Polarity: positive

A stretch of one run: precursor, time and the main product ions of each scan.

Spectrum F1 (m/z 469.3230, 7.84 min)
68.0631/11%
84.0828/100%
85.0911/10%
95.0888/20%
97.1024/17%
126.0886/15%
154.1279/29%
155.1342/15%
175.0018/22%
204.1326/10%
266.0900/13%
266.9720/10%
336.1372/51%
355.2022/10%

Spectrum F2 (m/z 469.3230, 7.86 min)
67.0585/14%
84.0851/100%
95.0889/28%
107.0926/14%
130.0893/30%
133.1066/11%
153.1459/27%
154.1309/13%
155.1345/15%
204.1380/39%
272.9716/13%
342.3028/24%
353.2484/12%
378.7772/11%

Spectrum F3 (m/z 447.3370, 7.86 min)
91.0585/74%
93.0738/90%
95.0903/60%
105.0745/95%
107.0904/70%
119.0905/65%
131.0911/62%
133.1069/46%
143.0912/62%
145.1071/100%
157.1070/53%
159.1237/43%
171.1244/61%
185.1376/46%

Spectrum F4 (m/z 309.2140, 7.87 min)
107.0918/5%
143.0902/4%
192.8751/7%
209.8798/100%
210.8823/12%
211.8835/7%
227.8907/21%
228.8928/13%

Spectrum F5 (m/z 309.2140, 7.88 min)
171.1245/4%
203.8048/5%
209.8817/100%
209.9465/8%
210.8821/13%
211.8700/7%
227.8910/30%
228.8907/5%
268.9141/7%

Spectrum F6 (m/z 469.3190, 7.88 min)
84.0840/100%
95.0909/26%
98.9885/17%
110.0949/14%
153.1413/25%
154.1290/48%
155.1336/17%
186.1153/24%
266.0937/13%
284.0915/15%
341.3175/16%
357.2734/17%
374.4067/24%
428.1957/18%

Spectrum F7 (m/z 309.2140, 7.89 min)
208.8857/6%
209.8793/100%
210.8885/20%
211.8800/9%
227.8933/31%
245.8994/6%

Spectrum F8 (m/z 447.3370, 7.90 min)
119.0914/37%
131.0910/51%
143.0893/53%
145.1057/100%
155.0913/36%
157.1085/36%
159.1221/48%
169.1064/47%
171.1242/44%
183.1243/62%
185.1379/40%
195.1219/38%
197.1392/51%
199.1529/39%

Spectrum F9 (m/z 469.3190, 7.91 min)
79.0568/13%
81.0786/24%
84.0823/100%
94.0696/8%
109.1046/12%
111.1077/17%
124.1342/8%
151.1267/27%
154.1330/28%
181.1081/12%
186.1243/11%
191.1473/8%
233.1389/8%
353.1550/14%

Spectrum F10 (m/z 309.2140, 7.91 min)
93.0728/4%
156.9673/8%
209.8801/100%
210.8793/12%
227.8921/34%
245.9026/8%
250.9054/8%

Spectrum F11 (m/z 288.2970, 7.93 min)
67.0539/11%
81.0653/15%
88.0771/35%
91.0529/27%
98.0091/10%
102.0946/11%
106.0919/67%
132.0897/10%
150.0699/11%
165.9167/14%
175.0710/11%
261.1152/13%
270.2874/19%
288.2968/100%

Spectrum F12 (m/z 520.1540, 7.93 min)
86.1025/5%
232.9982/4%
264.9919/5%
277.9907/7%
309.0647/6%
350.0858/12%
376.0727/8%
420.0981/100%
421.1016/19%
422.0962/13%

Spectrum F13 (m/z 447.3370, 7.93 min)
91.0577/66%
93.0747/62%
105.0740/84%
107.0891/45%
119.0904/63%
131.0904/71%
133.1059/49%
143.0913/46%
145.1057/100%
147.1224/48%
157.1065/53%
159.1218/44%
171.1214/59%
183.1225/44%

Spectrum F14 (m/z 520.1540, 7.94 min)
86.1009/5%
141.9821/5%
201.1316/7%
264.9833/8%
277.9970/7%
279.0023/10%
350.0969/10%
376.0636/9%
392.1069/5%
419.0850/6%
420.0978/100%
421.1033/19%
422.0779/9%
448.0852/11%

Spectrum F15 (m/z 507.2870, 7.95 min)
136.0630/4%
252.9592/6%
292.9833/16%
293.9955/6%
305.9950/12%
306.9755/5%
320.0076/7%
334.0276/10%
348.0458/5%
390.0887/67%
390.2564/4%
391.0751/11%
445.1416/4%
507.2867/100%

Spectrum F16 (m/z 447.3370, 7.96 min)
91.0591/79%
93.0742/59%
95.0900/43%
105.0745/59%
107.0902/50%
119.0913/72%
131.0913/57%
133.1070/55%
143.0907/68%
145.1064/100%
157.1065/45%
159.1230/49%
171.1224/48%
185.1382/60%

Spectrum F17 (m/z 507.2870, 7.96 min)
86.0989/5%
252.9613/4%
283.2723/4%
292.9815/21%
305.9872/13%
320.0170/5%
334.0244/18%
348.0484/4%
390.0879/72%
391.0861/8%
439.3466/4%
446.1332/5%
463.1444/5%
507.2852/100%

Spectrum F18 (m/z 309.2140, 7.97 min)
156.1035/5%
209.8806/100%
210.8818/24%
211.8740/18%
227.8911/24%
229.8887/7%
245.8980/7%
268.2141/5%

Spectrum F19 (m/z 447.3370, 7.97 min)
129.0745/45%
131.0904/48%
133.1066/55%
143.0898/62%
145.1070/100%
147.1207/47%
157.1069/49%
159.1225/56%
169.1073/36%
171.1231/51%
181.1067/38%
183.1223/67%
185.1384/46%
237.1693/40%

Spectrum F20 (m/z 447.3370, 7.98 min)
91.0573/68%
93.0741/55%
95.0899/37%
105.0734/83%
119.0902/54%
131.0913/67%
133.1044/39%
143.0903/54%
145.1063/100%
157.1047/37%
159.1210/46%
171.1249/43%
183.1233/44%
185.1393/50%

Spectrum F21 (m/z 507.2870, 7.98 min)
71.0906/5%
292.9850/12%
305.9870/11%
306.9897/6%
320.9967/5%
323.0754/4%
348.0357/15%
352.0858/4%
388.2741/6%
390.0829/49%
391.1017/4%
392.0698/5%
445.1233/8%
507.2833/100%

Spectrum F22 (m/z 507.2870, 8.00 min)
111.9886/6%
203.2503/6%
222.9532/11%
240.9599/6%
256.0937/9%
292.9831/31%
293.9872/13%
305.9972/25%
320.0099/13%
348.0430/8%
390.0854/91%
445.1208/11%
467.3177/6%
507.2848/100%

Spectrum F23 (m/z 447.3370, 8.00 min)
93.0742/49%
95.0895/49%
105.0742/83%
107.0899/44%
119.0899/49%
131.0898/43%
133.1056/54%
143.0911/44%
145.1062/100%
157.1068/39%
159.1221/38%
169.1073/35%
171.1230/52%
185.1394/39%

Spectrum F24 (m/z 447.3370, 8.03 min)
91.0580/49%
93.0742/60%
105.0740/100%
119.0906/64%
129.0739/36%
131.0898/47%
133.1067/49%
143.0897/44%
145.1061/81%
157.1063/35%
159.1225/45%
169.1064/40%
171.1212/35%
197.1366/36%

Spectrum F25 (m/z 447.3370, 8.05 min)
91.0570/51%
93.0732/67%
95.0895/51%
105.0744/91%
107.0889/45%
119.0902/60%
131.0911/54%
133.1071/57%
143.0910/59%
145.1070/100%
147.1231/45%
171.1229/42%
185.1376/51%
197.1393/55%

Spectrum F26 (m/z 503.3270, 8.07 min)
81.0759/11%
95.0539/7%
137.1366/12%
156.9843/9%
201.1323/11%
299.1743/7%
376.1014/11%
406.1348/11%
407.7976/8%
408.6788/8%
441.3290/20%
485.3074/14%
486.3138/9%
503.3246/100%

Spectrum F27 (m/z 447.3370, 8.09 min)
119.0902/61%
131.0893/82%
133.1062/48%
143.0902/52%
145.1071/100%
147.1216/55%
155.0899/57%
157.1065/74%
159.1219/54%
171.1233/55%
183.1241/55%
185.1381/61%
195.1212/58%
197.1389/62%

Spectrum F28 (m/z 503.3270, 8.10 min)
79.0552/25%
91.0569/23%
97.0679/16%
105.0733/25%
109.0671/21%
111.0477/18%
133.1069/70%
134.1021/20%
149.0996/63%
176.0216/15%
374.9489/14%
485.3119/22%
486.3347/35%
503.3310/100%

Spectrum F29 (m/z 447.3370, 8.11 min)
91.0580/53%
93.0733/54%
95.0909/52%
105.0740/71%
119.0903/45%
131.0907/59%
133.1056/41%
143.0907/37%
145.1059/100%
155.0891/38%
159.1235/37%
183.1214/41%
185.1397/41%
197.1378/49%

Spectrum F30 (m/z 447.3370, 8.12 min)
91.0581/60%
93.0739/50%
95.0899/42%
105.0738/100%
119.0904/64%
131.0909/54%
133.1053/51%
143.0909/45%
145.1065/87%
147.1208/33%
157.1070/39%
159.1232/54%
171.1240/39%
183.1231/45%
